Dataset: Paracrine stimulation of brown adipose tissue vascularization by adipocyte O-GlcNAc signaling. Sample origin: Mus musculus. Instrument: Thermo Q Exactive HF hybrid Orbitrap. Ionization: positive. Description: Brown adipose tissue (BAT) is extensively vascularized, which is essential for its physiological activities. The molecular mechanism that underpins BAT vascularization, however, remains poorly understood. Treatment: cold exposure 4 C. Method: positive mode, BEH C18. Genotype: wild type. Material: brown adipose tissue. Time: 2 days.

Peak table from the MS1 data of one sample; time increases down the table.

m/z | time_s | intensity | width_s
134.9966 | 563 | 7.7e5 | 14
255.2321 | 563 | 6.4e5 | 3
352.3210 | 563 | 6.3e5 | 3
155.1069 | 563 | 6.2e5 | 9
292.6548 | 563 | 5.1e5 | 2
531.4892 | 563 | 5.0e5 | 3
172.9881 | 563 | 4.5e5 | 15
376.3187 | 563 | 3.6e5 | 2
116.9861 | 564 | 5.2e6 | 5
508.3405 | 564 | 1.1e6 | 3
507.4894 | 564 | 8.6e5 | 4
329.2687 | 564 | 6.0e5 | 4
338.2002 | 564 | 5.8e5 | 3
299.3057 | 564 | 5.6e5 | 3
254.2564 | 564 | 4.3e5 | 5
354.1727 | 564 | 3.5e5 | 3
267.6471 | 565 | 5.0e6 | 3
570.3558 | 565 | 3.6e6 | 3
504.3093 | 565 | 1.3e6 | 3
275.6331 | 565 | 1.2e6 | 3
275.1347 | 565 | 9.1e5 | 3
592.3382 | 565 | 8.7e5 | 3
296.1463 | 565 | 8.6e5 | 3
276.6332 | 565 | 4.8e5 | 2
275.6714 | 565 | 4.8e5 | 3
331.1354 | 565 | 4.7e5 | 2
268.6635 | 565 | 4.0e5 | 2
297.1465 | 565 | 3.6e5 | 2
277.2163 | 565 | 1.4e6 | 2
299.1981 | 565 | 1.0e6 | 2
159.9693 | 565 | 8.0e5 | 16
304.6548 | 565 | 7.2e5 | 3
294.2428 | 565 | 6.6e5 | 2
315.1631 | 565 | 6.5e5 | 2
466.2934 | 565 | 5.2e5 | 3
253.2137 | 565 | 4.8e5 | 2
312.6407 | 565 | 3.8e5 | 2
221.1902 | 566 | 6.9e5 | 3
239.2007 | 566 | 5.6e5 | 3
454.2931 | 566 | 3.4e6 | 3
297.2397 | 566 | 2.2e6 | 3
275.2581 | 566 | 2.1e6 | 3
283.6313 | 566 | 2.1e6 | 2
101.0085 | 566 | 1.9e6 | 15
372.2896 | 566 | 1.2e6 | 2
292.2846 | 566 | 9.7e5 | 2
119.0191 | 566 | 8.9e5 | 8
394.2714 | 566 | 8.3e5 | 3
127.9795 | 566 | 8.1e5 | 8
291.6173 | 566 | 7.9e5 | 2
395.2764 | 566 | 7.0e5 | 3
550.2915 | 566 | 7.0e5 | 2
246.6236 | 566 | 6.6e5 | 2
176.9847 | 566 | 6.5e5 | 6
118.9792 | 566 | 6.0e5 | 9
113.9639 | 566 | 5.1e5 | 8
476.2754 | 566 | 3.8e5 | 2
275.6425 | 566 | 3.4e5 | 2
150.1127 | 567 | 4.6e6 | 8
134.1177 | 567 | 3.3e6 | 11
132.9584 | 567 | 2.4e6 | 7
140.9619 | 567 | 2.1e6 | 9
161.0123 | 567 | 2.1e6 | 6
131.9615 | 567 | 2.0e6 | 15
172.0946 | 567 | 1.4e6 | 7
98.9615 | 567 | 1.0e6 | 16
125.9864 | 567 | 9.8e5 | 11
97.9689 | 567 | 9.6e5 | 8
116.9721 | 567 | 7.5e5 | 8
177.0072 | 567 | 5.5e5 | 7
341.2661 | 567 | 4.8e5 | 3
178.9851 | 567 | 4.4e5 | 8
411.2531 | 567 | 4.2e5 | 4
336.3108 | 567 | 4.0e5 | 4
145.0348 | 567 | 3.9e5 | 6
115.0367 | 567 | 3.8e5 | 6
304.2609 | 567 | 3.5e5 | 8
144.9810 | 567 | 3.3e5 | 7
346.2714 | 567 | 4.9e6 | 3
264.2297 | 567 | 1.3e6 | 2
269.2475 | 567 | 1.0e6 | 3
348.2895 | 567 | 5.9e5 | 2
161.9697 | 567 | 5.7e5 | 21
309.2399 | 567 | 5.0e5 | 2
370.2715 | 567 | 4.4e5 | 2
531.2734 | 567 | 3.7e5 | 3
307.1353 | 568 | 4.9e6 | 3
351.2504 | 568 | 4.7e6 | 3
291.1630 | 568 | 3.7e6 | 3
329.2684 | 568 | 3.5e6 | 2
292.6546 | 568 | 2.3e6 | 3
306.1383 | 568 | 1.5e6 | 3
300.6408 | 568 | 1.4e6 | 3
346.2949 | 568 | 1.1e6 | 3
311.2578 | 568 | 9.1e5 | 2
210.1103 | 568 | 3.7e5 | 7
367.2155 | 568 | 3.3e5 | 2
70.0646 | 568 | 3.8e6 | 2
568.3376 | 568 | 2.2e6 | 2
253.2162 | 568 | 1.9e6 | 2
275.1981 | 568 | 1.6e6 | 2
309.1735 | 568 | 1.4e6 | 2
512.5044 | 568 | 1.1e6 | 3
235.2057 | 568 | 1.1e6 | 2
307.2114 | 568 | 1.1e6 | 2
311.1313 | 568 | 7.8e5 | 2
323.1892 | 568 | 7.7e5 | 2
570.4195 | 568 | 7.1e5 | 2
275.1857 | 568 | 6.3e5 | 3
432.2823 | 568 | 6.2e5 | 2
284.6658 | 568 | 4.5e5 | 2
337.2347 | 568 | 3.5e5 | 4
544.3383 | 569 | 2.5e6 | 3
280.6545 | 569 | 1.6e6 | 3
420.2827 | 569 | 5.7e5 | 2
278.9695 | 569 | 3.6e5 | 6
281.5660 | 569 | 3.4e5 | 6
295.2239 | 569 | 1.0e6 | 2
288.6408 | 569 | 9.9e5 | 3
271.6312 | 569 | 5.3e5 | 2
305.6730 | 569 | 3.7e5 | 3
83.0854 | 569 | 3.7e5 | 3
515.3139 | 570 | 3.8e6 | 3
276.6524 | 570 | 3.8e6 | 3
415.2611 | 570 | 1.9e6 | 3
296.1463 | 570 | 1.5e6 | 3
524.3008 | 570 | 1.3e6 | 3
399.2863 | 570 | 1.3e6 | 3
284.6763 | 570 | 1.3e6 | 3
507.3254 | 570 | 1.0e6 | 2
124.0847 | 570 | 9.9e5 | 3
414.7632 | 570 | 9.6e5 | 3
184.0735 | 570 | 7.1e5 | 2
277.6693 | 570 | 4.9e5 | 3
534.2963 | 570 | 4.0e5 | 2
124.3342 | 570 | 3.5e5 | 2
991.6730 | 571 | 3.7e6 | 2
407.2750 | 571 | 3.5e6 | 3
528.3093 | 571 | 3.4e6 | 3
275.6332 | 571 | 2.7e6 | 3
462.2982 | 571 | 2.3e6 | 3
523.3002 | 571 | 2.2e6 | 3
124.0833 | 571 | 1.4e6 | 3
280.2342 | 571 | 1.1e6 | 4
280.2460 | 571 | 1.1e6 | 5
275.1347 | 571 | 1.0e6 | 3
554.8898 | 571 | 6.8e5 | 4
284.1397 | 571 | 6.8e5 | 3
76.0475 | 571 | 5.6e5 | 23
538.9155 | 571 | 5.2e5 | 3
546.9042 | 571 | 9.5e5 | 4
410.2649 | 571 | 7.9e5 | 3
494.2906 | 571 | 7.2e5 | 2
259.6312 | 571 | 5.2e5 | 2
153.1276 | 571 | 4.3e5 | 9
254.6098 | 571 | 4.0e5 | 2
167.1432 | 571 | 3.8e5 | 6
281.2618 | 572 | 3.4e6 | 4
476.2750 | 572 | 2.4e6 | 3
336.7472 | 572 | 1.2e6 | 3
128.1071 | 572 | 1.0e6 | 6
270.2790 | 572 | 9.9e5 | 3
281.2758 | 572 | 9.8e5 | 6
386.2515 | 572 | 9.7e5 | 2
238.2166 | 572 | 8.1e5 | 6
212.2011 | 572 | 7.3e5 | 6
246.6235 | 572 | 6.8e5 | 2
179.1796 | 572 | 6.7e5 | 6
175.1483 | 572 | 6.2e5 | 8
168.1384 | 572 | 5.0e5 | 5
161.1326 | 572 | 4.7e5 | 9
312.2896 | 572 | 4.4e5 | 5
189.1640 | 572 | 4.1e5 | 8
436.2820 | 572 | 3.8e5 | 3
207.1745 | 572 | 3.8e5 | 6
83.0854 | 572 | 3.8e5 | 3
105.0700 | 572 | 3.6e5 | 9
197.1732 | 572 | 3.3e5 | 3
325.3211 | 572 | 5.2e6 | 6
70.0652 | 572 | 4.9e6 | 5
318.2192 | 572 | 3.9e6 | 6
198.1855 | 572 | 2.8e6 | 6
425.2662 | 572 | 2.6e6 | 2
184.1698 | 572 | 2.4e6 | 6
75.5600 | 572 | 2.2e6 | 4
170.1541 | 572 | 2.0e6 | 6
168.6143 | 572 | 1.9e6 | 6
95.0856 | 572 | 1.7e6 | 9
403.2840 | 572 | 1.6e6 | 2
210.1854 | 572 | 1.5e6 | 6
224.2010 | 572 | 1.5e6 | 6
75.5607 | 572 | 1.5e6 | 4
420.3107 | 572 | 1.4e6 | 2
142.1228 | 572 | 1.4e6 | 6
70.3154 | 572 | 1.4e6 | 6
196.1698 | 572 | 1.1e6 | 6
70.3161 | 572 | 9.7e5 | 6
182.1542 | 572 | 8.4e5 | 6
482.4056 | 572 | 8.2e5 | 5
114.0915 | 572 | 7.1e5 | 6
